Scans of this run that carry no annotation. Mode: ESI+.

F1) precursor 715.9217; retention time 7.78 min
126.057:236 138.057:172 144.067:194 168.068:106 184.074:162 186.077:591 204.088:1000 264.268:579 520.509:247 521.508:111

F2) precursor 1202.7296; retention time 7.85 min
264.269:196 506.489:90 518.491:399 519.494:138 520.500:64 536.502:1000 537.506:378 538.508:75 698.555:130 699.565:74

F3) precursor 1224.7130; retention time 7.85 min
138.060:28 204.062:24 204.087:97 264.272:38 520.506:126 521.514:26 522.157:22 740.551:24 1007.674:33 1224.715:1000

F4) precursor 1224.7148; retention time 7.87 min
126.056:38 204.085:287 264.271:84 366.136:36 520.509:305 521.501:84 538.522:35 844.615:53 1006.670:55 1224.714:1000

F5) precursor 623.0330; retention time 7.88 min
310.313:132 393.972:435 413.956:137 413.979:130 455.989:183 475.987:239 477.989:468 540.005:943 558.011:489 623.029:1000

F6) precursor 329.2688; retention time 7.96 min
109.091:65 184.074:1000 185.074:76 219.219:50 236.237:234 237.243:49 256.264:59 264.271:227 285.277:104 286.284:56

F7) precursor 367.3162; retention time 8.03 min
95.083:40 119.088:43 157.103:58 159.115:194 161.129:49 168.087:40 171.120:62 199.126:50 365.276:57 367.318:1000

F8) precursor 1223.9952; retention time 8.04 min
423.321:1000 424.324:299 425.330:39 441.331:309 442.335:96 443.339:13 464.348:37 465.352:13 823.658:51 824.660:32

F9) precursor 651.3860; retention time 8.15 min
104.995:86 132.988:155 162.998:82 205.009:111 221.005:107 223.020:218 452.373:75 475.336:57 649.422:64 651.384:1000

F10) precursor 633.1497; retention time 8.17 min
199.021:210 223.067:84 225.048:63 299.053:45 355.065:58 357.073:73 630.417:49 631.366:49 631.448:68 633.152:1000

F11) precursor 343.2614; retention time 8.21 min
97.071:52 97.108:50 107.089:59 149.091:56 163.139:56 184.073:1000 256.268:58 262.248:266 263.258:132 264.264:59

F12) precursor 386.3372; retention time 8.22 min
109.102:45 145.111:60 149.132:62 189.168:33 199.145:33 213.160:55 347.290:44 384.246:33 384.314:50 386.337:1000

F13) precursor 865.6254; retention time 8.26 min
252.243:28 252.270:33 264.271:172 265.274:39 282.280:59 361.332:33 490.498:26 520.505:58 529.373:32 865.625:1000

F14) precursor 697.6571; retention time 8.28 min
184.074:309 334.304:17 360.322:1000 361.325:245 362.326:26 364.356:46 386.338:42

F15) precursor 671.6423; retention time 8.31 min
135.118:67 149.133:61 184.075:570 303.301:178 321.313:264 334.306:1000 335.310:257 338.340:836 360.320:443 361.324:108

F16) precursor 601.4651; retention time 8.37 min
95.088:19 175.157:14 177.167:43 302.184:18 598.320:15 598.424:45 598.483:102 599.409:31 599.481:137 601.462:1000

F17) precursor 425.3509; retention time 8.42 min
95.093:56 175.110:91 175.149:62 189.159:45 192.165:47 194.113:47 423.206:56 423.321:77 425.354:1000

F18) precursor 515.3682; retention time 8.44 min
227.134:64 455.343:332 456.352:177 462.274:62 512.402:54 512.447:62 512.516:408 513.410:1000 513.518:257 515.366:60

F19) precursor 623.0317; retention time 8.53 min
393.969:262 413.978:257 415.971:194 455.987:220 475.991:276 477.986:408 540.006:1000 541.012:166 558.019:395 623.032:892

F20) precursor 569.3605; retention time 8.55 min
236.230:20 264.264:49 265.269:18 284.298:50 312.300:27 453.274:24 454.251:18 567.347:18 567.427:36 569.359:1000

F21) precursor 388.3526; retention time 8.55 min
161.141:27 186.136:51 189.171:27 204.144:27 277.220:33 301.254:41 358.307:30 358.353:27 386.340:34 388.353:1000

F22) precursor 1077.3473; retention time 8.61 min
184.073:56 542.487:25 666.481:143 667.486:68 668.484:18 703.573:21 725.554:1000 726.556:489 727.559:107 728.559:25

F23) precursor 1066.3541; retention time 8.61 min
184.074:1000 185.077:63 666.476:73 667.485:34 703.572:424 704.574:184 705.578:47 725.555:462 726.561:214 727.556:58

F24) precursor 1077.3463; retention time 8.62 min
184.074:52 198.086:14 542.491:26 666.480:160 667.487:69 668.485:16 725.555:1000 726.558:450 727.560:102 728.561:20

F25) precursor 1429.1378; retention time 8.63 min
184.072:25 666.444:26 666.489:54 667.486:30 703.578:22 725.362:31 725.556:1000 726.561:480 727.563:103 1429.147:186

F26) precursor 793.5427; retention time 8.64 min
146.981:139 184.073:133 542.487:777 543.489:283 666.480:1000 667.487:364 668.481:65 722.562:66 725.558:715 726.564:302

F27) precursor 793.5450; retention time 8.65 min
146.982:222 184.074:207 542.489:1000 543.495:332 666.480:909 667.488:385 668.482:80 725.558:589 726.560:315 727.567:86

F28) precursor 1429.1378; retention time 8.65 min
184.075:18 666.481:58 667.491:22 704.568:17 725.554:1000 726.398:17 726.559:478 727.564:114 728.560:25 1429.137:156

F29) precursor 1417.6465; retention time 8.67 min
184.075:888 703.448:81 703.574:822 704.578:313 725.558:1000 726.562:572 727.566:137 1406.160:129 1407.151:122 1408.173:71

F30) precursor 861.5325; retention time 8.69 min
146.982:191 184.068:79 542.489:736 543.486:254 666.479:1000 667.487:348 725.557:693 726.430:56 726.561:396 727.558:89

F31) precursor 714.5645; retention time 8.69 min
184.074:1000 185.076:50 542.486:87 543.491:40 652.467:25 666.388:19 666.479:140 667.484:70 668.484:16 703.579:30

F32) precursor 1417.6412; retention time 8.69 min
184.075:907 703.489:138 703.567:490 704.574:356 725.561:1000 726.479:74 726.566:312 727.575:70 1406.129:97 1407.145:88

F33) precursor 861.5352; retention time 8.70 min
146.983:206 542.493:674 543.489:340 544.493:77 666.482:1000 667.486:501 668.491:147 725.559:907 726.563:416 727.557:83

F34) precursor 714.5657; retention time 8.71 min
184.074:1000 185.079:70 542.490:85 543.495:34 652.461:18 666.484:133 667.488:47 703.569:48 704.570:21 711.536:20

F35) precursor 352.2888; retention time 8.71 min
125.002:54 184.074:1000 185.078:59 186.084:13 256.263:37 264.267:617 265.272:125 266.278:17

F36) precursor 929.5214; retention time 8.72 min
542.485:468 543.492:149 544.506:57 666.482:768 667.480:290 668.488:109 725.435:94 725.554:1000 726.554:427 727.546:76

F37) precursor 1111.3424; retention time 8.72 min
184.074:93 542.485:37 666.485:142 667.436:36 667.488:67 725.555:1000 726.452:44 726.563:476 727.514:41 727.571:85

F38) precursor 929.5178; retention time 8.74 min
146.987:114 542.493:316 543.487:197 666.484:646 667.494:224 668.489:101 725.462:87 725.556:1000 726.556:356 727.569:136

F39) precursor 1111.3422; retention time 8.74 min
184.077:154 666.476:168 667.489:78 704.581:45 725.401:44 725.553:1000 726.433:62 726.562:584 727.493:41 727.561:142

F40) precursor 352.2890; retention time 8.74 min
109.105:13 125.001:51 184.074:1000 185.076:56 236.237:12 256.267:31 264.268:540 265.272:124 266.271:21 350.244:15

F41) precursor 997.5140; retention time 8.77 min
542.465:214 543.489:108 666.482:585 667.477:157 668.478:101 725.558:1000 726.476:84 726.559:512 727.573:91 728.578:69

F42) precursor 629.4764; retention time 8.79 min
223.134:28 235.131:91 236.130:29 331.223:56 349.234:546 350.239:69 560.261:61 561.267:40 627.451:72 629.476:1000

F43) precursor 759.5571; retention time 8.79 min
146.986:101 184.074:882 542.498:302 543.497:172 666.477:514 667.479:247 725.559:1000 726.498:195 726.568:344 727.568:99

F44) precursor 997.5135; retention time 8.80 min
146.982:55 542.483:146 543.492:92 666.484:463 667.484:94 724.587:41 725.560:1000 726.399:37 726.557:318 727.582:48

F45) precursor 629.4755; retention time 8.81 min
210.113:27 223.143:28 235.114:41 331.228:51 349.236:686 350.229:73 560.271:66 627.388:50 627.465:138 629.476:1000

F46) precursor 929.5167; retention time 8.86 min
469.369:145 485.358:942 486.359:181 542.490:314 543.500:122 666.487:619 667.487:297 725.562:1000 726.561:383 727.559:96

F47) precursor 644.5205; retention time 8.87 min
119.086:36 198.080:35 262.256:64 389.214:39 389.237:38 641.471:171 642.427:87 642.481:112 642.606:30 644.522:1000

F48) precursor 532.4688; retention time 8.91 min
102.038:20 137.149:20 184.072:45 262.165:29 264.274:42 529.373:22 529.430:20 530.395:29 530.448:34 532.468:1000

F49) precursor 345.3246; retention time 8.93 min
121.081:73 136.101:73 137.108:156 138.114:78 149.110:81 163.124:115 184.076:448 264.264:128 302.278:122 345.326:1000

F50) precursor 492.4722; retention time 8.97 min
109.079:53 187.036:82 224.244:88 236.236:1000 237.237:140 250.260:59 254.245:88 264.265:736 265.271:188 282.266:63

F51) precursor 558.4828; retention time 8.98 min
267.133:6 282.268:7 486.339:7 515.330:6 527.451:9 540.471:16 556.376:10 556.486:14 556.541:12 558.482:1000

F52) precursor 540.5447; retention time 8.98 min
148.005:50 245.140:46 246.148:124 256.264:57 262.256:133 263.256:180 264.262:62 311.289:42 538.530:30 540.547:1000

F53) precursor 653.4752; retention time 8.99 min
193.088:135 233.106:129 349.227:160 373.234:713 374.226:112 375.251:92 469.331:67 650.495:87 651.439:102 653.473:1000

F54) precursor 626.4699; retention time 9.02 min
330.216:27 373.236:32 558.315:29 558.483:1000 559.380:30 559.489:524 560.261:37 560.495:79 623.036:82 624.427:21

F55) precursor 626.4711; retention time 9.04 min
347.213:77 353.925:40 373.238:67 558.375:96 558.486:1000 559.488:434 560.262:139 560.484:152 623.023:132 624.017:55

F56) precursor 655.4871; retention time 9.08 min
193.088:270 333.244:308 373.229:517 374.236:228 375.247:311 584.502:1000 585.507:920 586.504:138 653.472:202 655.489:934

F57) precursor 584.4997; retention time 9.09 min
566.500:10 584.500:1000

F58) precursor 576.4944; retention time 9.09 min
149.096:8 164.029:8 211.052:18 216.928:11 265.121:8 558.471:13 574.357:12 574.390:10 574.474:27 576.492:1000

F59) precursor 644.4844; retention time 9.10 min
262.253:131 576.378:45 576.494:1000 577.451:84 577.500:345 578.498:185 584.503:52 586.511:32 641.473:56 642.483:69

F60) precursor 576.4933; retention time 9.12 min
176.071:16 226.954:16 253.131:16 545.361:16 558.502:17 573.481:19 574.351:18 574.394:17 574.474:66 576.492:1000

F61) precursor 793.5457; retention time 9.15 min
146.983:253 184.072:241 542.493:938 543.495:370 666.368:111 666.479:1000 667.487:393 725.561:731 726.562:444 727.556:108

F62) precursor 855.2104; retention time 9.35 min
184.077:101 299.023:53 299.059:68 355.065:97 357.066:67 361.018:50 373.086:48 574.315:48 851.618:57 855.209:1000

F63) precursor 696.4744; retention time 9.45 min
109.108:25 264.270:161 265.271:44 282.283:83 560.369:66 560.500:1000 561.442:75 561.503:430 562.430:33 562.497:94

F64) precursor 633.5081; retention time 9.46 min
209.116:135 349.233:333 561.501:95 562.503:373 563.522:142 630.546:75 631.409:77 631.489:320 631.540:126 633.501:1000

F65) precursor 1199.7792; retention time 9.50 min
226.954:27 563.215:27 666.477:26 725.540:63 726.566:25 731.441:30 787.375:24 1197.662:27 1197.744:38 1199.779:1000

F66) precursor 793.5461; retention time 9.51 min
146.984:115 158.966:245 226.955:182 542.389:128 542.490:610 543.492:365 666.492:1000 667.480:325 725.559:820 726.563:221

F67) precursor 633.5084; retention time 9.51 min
158.961:118 226.954:122 349.236:271 351.252:106 562.404:125 562.519:440 563.524:163 631.466:190 631.520:219 633.501:1000

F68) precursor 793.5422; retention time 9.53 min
146.984:180 226.951:174 542.488:754 543.492:404 666.478:1000 667.482:236 668.474:147 725.558:454 726.555:264 791.592:131

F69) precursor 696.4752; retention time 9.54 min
264.267:51 560.381:68 560.496:1000 561.432:62 561.503:386 562.512:495 563.479:71 563.520:138 693.555:48 694.498:49

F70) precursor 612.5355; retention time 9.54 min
163.142:96 333.245:416 334.285:85 543.484:98 544.228:121 544.274:169 569.390:86 609.477:104 609.568:86 612.532:1000

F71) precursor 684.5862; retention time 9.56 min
403.278:29 464.304:23 464.351:32 560.497:101 562.514:95 615.461:25 681.531:43 682.529:47 682.578:36 684.592:1000

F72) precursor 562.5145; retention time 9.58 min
250.254:33 252.264:24 262.255:85 264.267:111 265.259:24 280.275:28 560.254:29 560.301:26 560.498:423 562.512:1000

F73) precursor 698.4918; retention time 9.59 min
184.074:92 226.949:50 560.487:236 561.509:115 562.512:1000 563.521:488 564.478:82 564.523:82 645.370:203 646.376:64

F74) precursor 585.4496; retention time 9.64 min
176.063:35 236.245:33 331.207:48 529.285:41 529.393:80 530.356:32 553.343:33 582.580:33 583.476:86 585.445:1000

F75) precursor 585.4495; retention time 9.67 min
176.068:105 197.985:69 264.267:94 283.277:68 331.230:95 529.390:60 583.337:61 583.465:65 583.545:63 585.446:1000

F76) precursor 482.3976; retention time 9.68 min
172.117:74 174.097:50 175.098:267 203.070:45 204.102:98 204.157:42 454.328:64 454.388:251 455.388:77 482.397:1000

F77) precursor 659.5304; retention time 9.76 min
319.220:76 375.258:74 588.533:165 656.505:72 656.566:247 657.399:87 657.437:101 657.499:98 657.554:276 659.536:1000

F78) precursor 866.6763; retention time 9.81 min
164.925:59 204.126:64 226.944:76 543.509:118 667.422:63 667.486:55 726.551:87 727.554:55 863.654:55 866.670:1000

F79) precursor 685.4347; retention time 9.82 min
685.434:1000

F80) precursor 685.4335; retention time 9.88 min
685.433:1000

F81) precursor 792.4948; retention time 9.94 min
158.966:1000 226.950:654 542.492:397 543.494:175 588.529:484 589.536:115 666.489:320 667.484:132 725.556:270 726.556:148

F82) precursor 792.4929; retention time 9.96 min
158.964:1000 226.953:792 542.488:396 543.490:168 588.531:604 589.532:161 666.476:341 667.478:177 725.542:244 726.561:132

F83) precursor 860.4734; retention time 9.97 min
158.965:548 226.951:1000 227.961:49 294.940:60 542.484:157 543.487:45 588.530:199 666.481:139 667.480:45 725.560:130

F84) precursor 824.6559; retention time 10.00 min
175.141:43 264.263:46 588.534:92 589.531:47 614.560:80 685.439:51 822.379:48 822.491:192 822.635:413 824.661:1000

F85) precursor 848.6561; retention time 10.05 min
216.926:171 588.538:52 614.503:27 614.545:57 666.484:28 667.448:22 725.559:31 726.529:24 844.789:22 848.657:1000

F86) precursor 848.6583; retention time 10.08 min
216.913:46 226.951:53 355.074:30 542.496:35 614.542:38 666.489:54 712.593:40 725.532:27 726.557:29 848.657:1000

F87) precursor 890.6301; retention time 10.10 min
158.964:112 226.918:46 226.948:144 822.433:36 822.507:145 822.643:1000 823.476:44 823.646:477 824.650:233 825.645:68

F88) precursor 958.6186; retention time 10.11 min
158.967:87 226.950:186 822.412:47 822.453:58 822.642:1000 823.486:71 823.642:402 824.611:120 824.664:239 825.658:62

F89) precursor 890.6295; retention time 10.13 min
158.962:40 226.951:138 686.596:29 822.501:73 822.639:1000 823.469:43 823.543:89 823.647:439 824.651:184 825.653:73

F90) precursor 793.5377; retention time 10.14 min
146.987:215 158.966:305 226.954:389 542.427:270 542.468:524 542.496:622 543.495:332 666.485:1000 667.483:368 725.559:611

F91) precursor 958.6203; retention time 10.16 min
158.950:64 216.923:79 226.954:200 686.624:40 822.471:72 822.644:1000 823.500:42 823.640:358 824.643:155 955.709:44

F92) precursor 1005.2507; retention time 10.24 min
226.954:395 301.061:82 355.063:173 362.927:113 437.203:85 806.634:95 1003.045:95 1003.120:139 1003.251:1000 1005.240:689

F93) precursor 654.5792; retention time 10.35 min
158.956:40 197.080:30 216.921:41 226.944:71 230.045:29 243.935:52 590.528:29 652.500:39 652.615:39 654.578:1000

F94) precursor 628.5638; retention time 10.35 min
135.001:69 226.955:101 250.234:65 262.256:87 268.259:116 311.293:115 560.251:114 561.507:65 626.530:68 628.563:1000

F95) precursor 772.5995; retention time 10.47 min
158.963:81 226.948:893 227.964:90 228.951:97 362.928:142 369.338:73 704.558:329 704.617:1000 705.616:477 706.607:100

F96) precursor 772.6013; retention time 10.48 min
158.962:192 226.953:855 227.959:102 362.928:148 704.502:130 704.618:1000 705.530:95 705.622:551 706.638:122 726.593:114

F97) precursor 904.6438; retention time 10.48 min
158.960:197 226.952:838 294.942:111 362.925:196 430.924:126 833.662:110 836.658:1000 837.664:688 838.655:343 839.682:131

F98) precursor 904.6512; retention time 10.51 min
158.968:218 164.919:211 226.954:713 362.920:200 430.914:117 836.656:1000 837.523:90 837.656:471 838.486:144 838.663:260

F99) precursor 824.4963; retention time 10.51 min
142.943:70 158.968:68 226.953:118 704.506:70 704.548:73 820.634:69 822.548:68 822.602:172 822.654:101 824.495:1000

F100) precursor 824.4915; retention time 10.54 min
158.965:203 226.952:206 560.487:57 687.577:57 687.618:56 704.548:182 820.661:57 822.559:45 822.635:119 824.496:1000

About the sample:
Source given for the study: animalia
Acquired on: maXis
Preparation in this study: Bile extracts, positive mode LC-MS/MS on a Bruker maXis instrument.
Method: positive mode LC-MS/MS, maXis
Material: bile
Dataset: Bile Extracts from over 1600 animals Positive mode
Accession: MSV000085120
